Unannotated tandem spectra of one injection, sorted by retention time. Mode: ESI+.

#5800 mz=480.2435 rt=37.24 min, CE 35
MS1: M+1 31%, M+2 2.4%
318.098 100
317.108 38
462.051 9

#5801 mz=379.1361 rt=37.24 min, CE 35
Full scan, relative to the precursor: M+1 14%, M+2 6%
321.200 100
361.207 17
277.160 11
171.071 6

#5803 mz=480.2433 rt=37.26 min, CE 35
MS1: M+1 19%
318.174 100
317.064 40
349.318 5
462.262 5

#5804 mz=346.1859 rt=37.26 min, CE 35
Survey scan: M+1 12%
165.049 100
147.983 93
300.168 69
146.887 66
149.012 64
328.137 57
167.152 43
329.252 39
310.941 36
327.311 27
130.973 24
301.681 16
282.299 14
216.934 12
150.166 12
309.981 12
120.922 11
111.052 10
262.064 10
203.124 10
298.189 9
119.080 9
272.187 9
293.139 9
184.052 8
211.216 8
228.088 6
287.088 6
181.943 6
179.953 5
173.962 5

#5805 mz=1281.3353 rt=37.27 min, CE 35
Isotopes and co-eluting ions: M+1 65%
751.158 100
662.180 51
1119.260 32
956.751 20
886.608 18

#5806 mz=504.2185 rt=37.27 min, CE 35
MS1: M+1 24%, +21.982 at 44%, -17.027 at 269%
486.121 100
327.151 73
469.294 38
468.283 33
336.101 20
487.456 19
302.283 18
297.281 12
335.083 12
486.752 9
342.320 9
460.140 8
430.276 6
445.351 5
472.268 5
317.252 5
224.021 4
451.135 4
191.177 4
410.404 4

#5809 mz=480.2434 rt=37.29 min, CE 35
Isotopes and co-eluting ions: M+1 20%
318.115 100
317.211 50
462.255 14
349.277 9
319.182 4
444.312 4

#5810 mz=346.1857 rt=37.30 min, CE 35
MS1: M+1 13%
328.337 100
149.084 88
164.923 82
167.137 63
147.100 58
165.985 47
300.185 43
302.089 26
282.205 24
316.086 23
325.379 21
148.057 18
228.214 14
337.412 12
336.803 11
119.145 11
181.062 9
222.017 9
184.237 8
329.401 8
275.308 7
287.317 7
180.060 7
217.157 6
292.201 5
244.083 5
301.145 5
202.183 5
154.853 5
201.009 4

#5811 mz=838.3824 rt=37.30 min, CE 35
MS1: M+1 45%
810.377 100
821.403 98
793.474 79
820.456 76
804.391 29
709.341 25
803.382 18
776.481 14
658.424 9
675.349 8
691.325 8
796.273 8
792.872 8
664.472 7
601.185 7
786.435 7
471.190 6
682.436 6
779.391 6
778.458 6
618.363 5
590.238 5
472.222 5
692.380 5
681.446 5
794.443 5
822.435 5
674.352 5
647.295 5
710.471 4
377.301 4
811.409 4

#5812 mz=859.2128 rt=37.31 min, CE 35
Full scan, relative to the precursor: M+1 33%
697.029 100
287.206 67
535.137 66
449.189 44
726.968 16
683.250 13
841.455 12
565.152 12
721.010 10
369.279 9
270.988 8
643.098 7
577.236 7
431.276 7
375.079 6
547.388 6
463.456 6
328.976 6
742.737 6
613.186 5
652.205 5
579.336 5
611.240 5
411.273 4
661.452 4
403.110 4

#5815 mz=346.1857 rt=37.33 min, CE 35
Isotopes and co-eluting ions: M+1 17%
149.120 100
328.120 78
325.086 54
333.964 53
167.113 42
164.971 40
146.965 40
131.128 40
165.935 33
317.326 21
302.236 20
337.887 20
133.002 18
300.334 17
198.223 15
184.009 14
310.762 14
319.311 13
285.222 12
269.303 12
172.994 12
313.297 11
329.199 11
181.925 10
257.723 9
325.706 9
316.167 8
261.027 8
245.107 7
284.078 7
174.098 6
167.955 6
225.806 6
304.320 5
147.910 5
199.071 5

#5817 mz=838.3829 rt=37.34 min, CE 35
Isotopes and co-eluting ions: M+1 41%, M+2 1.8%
810.383 100
821.377 100
793.343 81
820.487 69
803.319 25
709.440 22
804.443 21
776.427 14
658.504 9
691.365 8
601.328 7
681.340 7
778.325 6
796.532 6
779.362 6
471.222 6
786.344 6
710.422 5
674.333 5
794.530 5
664.337 5
675.320 5
489.271 5
472.303 5
618.391 5
811.419 5
657.221 5
636.343 4
590.226 4
775.317 4
822.424 4
692.277 4
462.323 4

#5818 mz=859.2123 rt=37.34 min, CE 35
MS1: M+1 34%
449.182 100
697.139 89
727.125 56
287.086 34
535.046 32
433.208 21
473.306 20
533.305 17
565.094 17
595.146 16
299.060 11
765.287 11
601.367 11
503.247 11
329.034 11
841.431 10
743.313 9
679.247 9
661.238 9
631.505 9
555.156 9
721.550 9
576.949 9
539.079 8
325.250 8
797.666 8
270.855 8
598.434 7
709.378 7
415.341 7
827.475 7
372.340 6
391.479 6
731.354 6
352.804 6
823.213 6

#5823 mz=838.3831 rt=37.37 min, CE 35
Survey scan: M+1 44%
821.413 100
810.428 96
793.391 80
820.395 58
804.394 23
709.390 21
803.469 20
776.462 12
658.459 9
691.374 8
778.469 8
601.358 8
681.412 7
471.188 7
796.335 7
618.246 7
794.482 6
675.292 6
665.321 6
674.246 6
664.456 5
775.710 5
786.383 5
682.377 5
472.217 5
710.488 5
646.981 5
657.514 5
779.585 4

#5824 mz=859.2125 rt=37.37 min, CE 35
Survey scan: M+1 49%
697.084 100
535.140 70
287.125 55
449.252 53
433.239 48
727.022 47
611.160 44
841.187 35
737.394 20
271.178 18
546.401 18
679.148 17
712.542 15
815.256 15
743.433 14
300.268 13
777.323 10
412.889 9
537.536 9
643.360 9
765.576 9
353.023 9
605.291 9
559.405 9
783.192 8
499.066 8
683.247 7
555.630 7
484.433 7
463.535 7
568.430 6
823.240 6
493.386 6
318.852 6
410.833 6
416.094 6

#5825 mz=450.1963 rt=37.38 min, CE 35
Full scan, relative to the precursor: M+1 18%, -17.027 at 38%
432.269 100
414.843 88
433.079 57
166.989 52
397.022 50
173.061 24
373.245 21
379.308 18
285.345 17
334.908 15
195.080 15
318.243 14
249.053 14
441.830 14
387.257 13
357.317 13
287.218 13
305.087 12
420.968 12
226.993 11
375.183 11
427.900 11
157.150 11
361.251 10
189.033 10
441.207 10
186.152 10
316.309 10
420.331 9
206.868 9
148.843 9
421.830 9
392.787 9
374.297 8
217.105 8
296.907 8

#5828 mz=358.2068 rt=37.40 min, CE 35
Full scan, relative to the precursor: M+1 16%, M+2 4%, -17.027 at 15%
341.069 100

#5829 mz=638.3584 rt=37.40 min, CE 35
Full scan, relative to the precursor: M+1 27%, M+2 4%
459.218 100

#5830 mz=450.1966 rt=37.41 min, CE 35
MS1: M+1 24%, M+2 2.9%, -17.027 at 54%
167.085 100
397.106 93
432.380 92
415.226 62
433.195 49
373.213 40
288.133 20
225.071 16
378.937 12
172.917 11
423.437 11
286.843 10
326.228 10
369.145 7
148.828 7
372.440 6
441.143 6
333.098 5
417.120 5
291.194 5
381.241 4
304.969 4
181.137 4

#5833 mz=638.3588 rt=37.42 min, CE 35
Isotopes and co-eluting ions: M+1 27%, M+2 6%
459.229 100

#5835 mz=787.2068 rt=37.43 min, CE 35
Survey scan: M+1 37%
287.059 100

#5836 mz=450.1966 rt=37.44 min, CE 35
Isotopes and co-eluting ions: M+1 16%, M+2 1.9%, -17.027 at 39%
432.278 100
167.194 53
288.143 33
414.485 30
287.171 27
433.231 26
415.211 25
373.191 19
406.372 16
376.259 11
276.922 11
259.304 10
231.277 10
327.398 10
394.473 9
296.010 7
382.348 7
397.436 7
391.482 7
288.991 7
333.365 7
149.139 6
167.922 6
363.249 6
251.099 6
186.925 6
427.248 5
139.068 5
422.330 5
370.360 5
361.287 5
294.224 4
354.408 4
360.412 4
352.270 4
300.214 4

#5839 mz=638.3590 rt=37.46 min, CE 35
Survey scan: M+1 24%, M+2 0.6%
459.228 100

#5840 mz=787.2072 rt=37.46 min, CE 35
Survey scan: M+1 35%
287.090 100

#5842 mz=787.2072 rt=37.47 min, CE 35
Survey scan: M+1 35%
287.093 100
288.095 37

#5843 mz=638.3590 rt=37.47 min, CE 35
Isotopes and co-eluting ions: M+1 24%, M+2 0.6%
460.390 100
459.463 61
315.163 16
621.296 9
429.200 6
618.995 4
445.214 4

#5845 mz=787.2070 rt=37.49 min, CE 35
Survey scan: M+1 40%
287.055 100

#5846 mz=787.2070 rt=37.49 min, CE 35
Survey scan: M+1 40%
287.119 100
288.083 32

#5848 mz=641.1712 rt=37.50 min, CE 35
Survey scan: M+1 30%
461.331 100
479.040 79
460.111 56
459.112 30
462.318 22
317.118 15
380.945 9
623.588 7
349.198 6
371.260 6
597.540 5
561.347 5
580.732 4

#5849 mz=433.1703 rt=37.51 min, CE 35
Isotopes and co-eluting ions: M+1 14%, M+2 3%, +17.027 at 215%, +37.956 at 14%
414.998 100
349.035 74
405.210 57
166.837 23
377.372 17
270.183 16
374.229 16
386.986 14
252.190 13
333.218 13
271.076 11
334.270 11
378.184 11
372.956 10
361.148 9
371.318 9
397.390 9
213.109 8
350.387 8
253.112 7
245.202 6
424.078 6
184.983 6
416.405 6
406.441 5
345.120 5
385.068 5
370.131 5
375.158 4
331.229 4

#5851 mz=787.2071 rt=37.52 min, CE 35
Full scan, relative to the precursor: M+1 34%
287.036 100
288.088 34

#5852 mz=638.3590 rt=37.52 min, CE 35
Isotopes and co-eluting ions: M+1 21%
460.295 100
459.235 37

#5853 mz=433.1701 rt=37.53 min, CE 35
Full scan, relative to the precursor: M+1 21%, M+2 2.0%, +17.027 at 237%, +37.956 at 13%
415.188 100
349.083 97
405.245 59
396.928 28
378.287 23
387.284 22
295.103 22
406.328 17
271.121 16
253.146 16
416.411 15
321.030 15
389.107 14
388.255 14
369.359 12
401.381 12
373.235 11
414.273 11
172.976 11
185.155 10
133.111 10
311.240 10
359.437 9
363.680 9
343.233 8
368.392 7
375.257 7
374.277 7
240.236 7
423.910 6
312.113 6
344.331 6
347.189 5
276.727 5
377.112 5
403.057 5

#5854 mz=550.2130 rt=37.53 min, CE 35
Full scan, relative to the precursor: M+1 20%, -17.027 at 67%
377.107 100
420.109 96
532.462 66
371.148 44
515.095 14
297.148 11
394.904 10
262.752 9
531.586 8
489.592 8
302.144 8
214.926 7
514.064 7
469.084 6
479.104 6
232.748 5
387.856 5
390.267 5
370.313 5
490.794 5
488.363 5
373.214 5
461.185 5
475.069 4
386.359 4

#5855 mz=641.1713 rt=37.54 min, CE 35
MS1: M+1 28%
479.084 100
461.346 64
460.459 37
459.281 26
317.089 15
623.589 9
622.604 9
462.369 8
466.358 6
605.913 5
425.272 5
314.018 4

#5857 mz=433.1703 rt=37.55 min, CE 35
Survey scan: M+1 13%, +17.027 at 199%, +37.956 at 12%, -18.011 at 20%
415.191 100
405.145 81
349.110 73
361.427 40
184.937 31
344.918 29
416.419 23
387.176 19
389.252 19
156.899 16
348.047 15
406.141 15
271.199 14
374.139 14
377.057 14
151.067 14
276.996 12
373.370 12
172.940 12
404.159 10
233.240 9
295.179 9
335.256 8
139.123 8
350.020 8
166.998 8
337.245 8
360.732 7
215.010 7
378.429 7
396.366 6
292.174 6
375.847 6
340.335 6
235.190 6
321.320 6

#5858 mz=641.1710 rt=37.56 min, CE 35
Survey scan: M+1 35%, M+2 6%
461.301 100
460.500 91
479.128 34
459.046 27
317.145 15
623.293 11
467.185 9
514.523 8
478.458 7
597.297 5
605.481 5

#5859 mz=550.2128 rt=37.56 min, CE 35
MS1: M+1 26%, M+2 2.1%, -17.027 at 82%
377.179 100
532.353 58
420.162 57
371.122 34
515.063 19
531.345 18
341.278 13
388.288 11
394.901 10
342.303 9
418.973 9
533.241 9
297.108 7
468.752 7
179.036 6
233.036 5
540.890 5
398.484 5
387.381 5
343.155 4
514.406 4
488.407 4

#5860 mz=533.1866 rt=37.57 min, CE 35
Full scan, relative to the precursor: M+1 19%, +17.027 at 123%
284.971 100
515.240 61
282.319 51
283.250 38
389.108 27
357.236 24
475.336 22
370.373 18
371.412 17
353.056 16
458.242 14
398.694 14
311.256 14
497.177 13
516.164 13
335.142 12
489.390 12
391.444 11
506.659 11
378.695 11
159.207 10
445.279 10
299.241 9
404.005 9
325.352 9
326.677 8
487.268 8
351.247 8
294.677 7
177.122 7
289.088 7
386.161 6
402.180 6
313.043 6
446.192 6
255.179 6

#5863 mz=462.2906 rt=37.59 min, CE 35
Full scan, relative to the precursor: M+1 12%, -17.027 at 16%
445.247 100

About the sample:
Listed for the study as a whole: Petroselinum crispum, blank sample
MS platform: LTQ-FT (Thermo Fisher Scientific)
Run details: cultivar: Paramount; treatment: greenhouse grown, 34S labeled; tissue: shoot
Project: LC-MS analysis of parsley
